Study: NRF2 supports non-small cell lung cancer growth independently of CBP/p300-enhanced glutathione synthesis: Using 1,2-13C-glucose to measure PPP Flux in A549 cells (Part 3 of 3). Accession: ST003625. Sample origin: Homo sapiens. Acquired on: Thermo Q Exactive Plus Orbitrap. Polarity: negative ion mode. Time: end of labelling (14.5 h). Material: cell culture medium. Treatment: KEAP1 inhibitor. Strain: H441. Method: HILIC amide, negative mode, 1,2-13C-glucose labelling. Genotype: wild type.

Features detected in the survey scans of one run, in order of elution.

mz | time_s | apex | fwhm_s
114.935 | 111 | 4.4e5 | 21
159.102 | 111 | 1.1e5 | 10
285.271 | 111 | 9.0e4 | 6
223.046 | 111 | 8.8e4 | 6
85.028 | 111 | 2.0e5 | 19
294.982 | 111 | 9.5e4 | 2
282.252 | 111 | 7.6e4 | 2
127.000 | 112 | 9.7e5 | 8
92.024 | 112 | 1.3e5 | 14
248.998 | 112 | 1.1e5 | 9
126.904 | 112 | 1.8e5 | 13
261.134 | 112 | 1.3e5 | 5
85.998 | 112 | 2.0e5 | 43
392.846 | 112 | 1.4e5 | 25
135.894 | 112 | 1.1e5 | 2
115.919 | 112 | 9.7e4 | 5
157.993 | 112 | 7.2e4 | 7
158.081 | 113 | 1.8e5 | 8
99.044 | 113 | 1.2e5 | 5
125.899 | 113 | 8.2e4 | 5
140.985 | 113 | 3.4e5 | 47
213.982 | 113 | 1.9e5 | 11
159.938 | 113 | 1.6e5 | 4
174.104 | 113 | 1.1e5 | 8
117.927 | 113 | 1.0e6 | 2
114.933 | 113 | 4.8e5 | 5
100.932 | 113 | 1.5e5 | 10
99.925 | 113 | 1.3e5 | 6
132.922 | 113 | 1.0e5 | 12
158.938 | 113 | 8.2e5 | 7
136.891 | 113 | 3.7e5 | 4
272.883 | 113 | 3.1e5 | 6
349.251 | 113 | 2.2e5 | 7
161.913 | 113 | 1.9e5 | 6
267.233 | 113 | 7.8e4 | 2
273.883 | 113 | 7.7e4 | 6
134.894 | 114 | 1.1e6 | 5
249.100 | 114 | 5.2e5 | 5
118.926 | 114 | 2.5e5 | 5
390.847 | 114 | 1.4e5 | 4
192.911 | 114 | 1.1e5 | 5
142.974 | 114 | 1.6e5 | 17
351.221 | 114 | 1.3e5 | 16
156.990 | 114 | 9.5e5 | 115
137.023 | 114 | 9.2e4 | 4
188.971 | 114 | 8.7e4 | 16
61.989 | 115 | 8.2e4 | 2
365.267 | 115 | 7.5e4 | 9
116.971 | 115 | 8.3e4 | 4
98.023 | 115 | 1.2e6 | 6
156.997 | 116 | 2.0e5 | 67
237.061 | 116 | 1.1e5 | 14
135.970 | 116 | 9.3e5 | 1
127.000 | 116 | 9.3e5 | 1
248.846 | 116 | 4.9e5 | 5
248.948 | 116 | 8.8e4 | 2
208.072 | 116 | 8.3e4 | 3
112.984 | 117 | 6.4e5 | 34
146.907 | 117 | 1.3e5 | 3
127.000 | 117 | 1.0e6 | 3
135.970 | 117 | 9.9e5 | 3
143.990 | 118 | 1.1e5 | 9
239.138 | 118 | 9.4e4 | 4
248.998 | 118 | 1.0e5 | 6
249.100 | 119 | 4.9e5 | 4
117.055 | 119 | 2.8e5 | 7
238.135 | 119 | 4.4e5 | 3
140.985 | 119 | 3.1e5 | 6
116.933 | 119 | 2.4e5 | 6
287.984 | 119 | 1.3e5 | 4
131.060 | 119 | 8.8e4 | 4
298.156 | 119 | 1.1e5 | 4
240.036 | 119 | 1.4e5 | 8
256.961 | 119 | 8.8e4 | 5
258.046 | 120 | 3.9e5 | 15
87.044 | 120 | 2.0e5 | 55
337.236 | 120 | 9.4e4 | 10
248.847 | 121 | 4.9e5 | 7
167.877 | 121 | 3.3e5 | 37
286.912 | 121 | 1.9e5 | 3
171.873 | 121 | 1.0e5 | 13
225.926 | 121 | 9.1e4 | 2
165.066 | 121 | 8.0e4 | 7
236.953 | 121 | 4.5e5 | 2
213.879 | 121 | 1.3e5 | 1
255.822 | 121 | 1.0e5 | 1
158.870 | 121 | 7.8e4 | 4
255.226 | 121 | 7.3e4 | 5
169.877 | 122 | 2.6e5 | 38
196.903 | 122 | 1.9e5 | 6
315.181 | 122 | 9.7e4 | 3
310.036 | 122 | 7.9e5 | 2
119.946 | 122 | 6.4e5 | 3
431.229 | 122 | 3.9e5 | 2
121.943 | 122 | 2.4e5 | 3
230.034 | 122 | 2.1e5 | 3
187.046 | 122 | 1.7e5 | 3
200.129 | 122 | 1.1e5 | 8
240.028 | 122 | 1.1e5 | 4
150.889 | 122 | 1.1e5 | 6
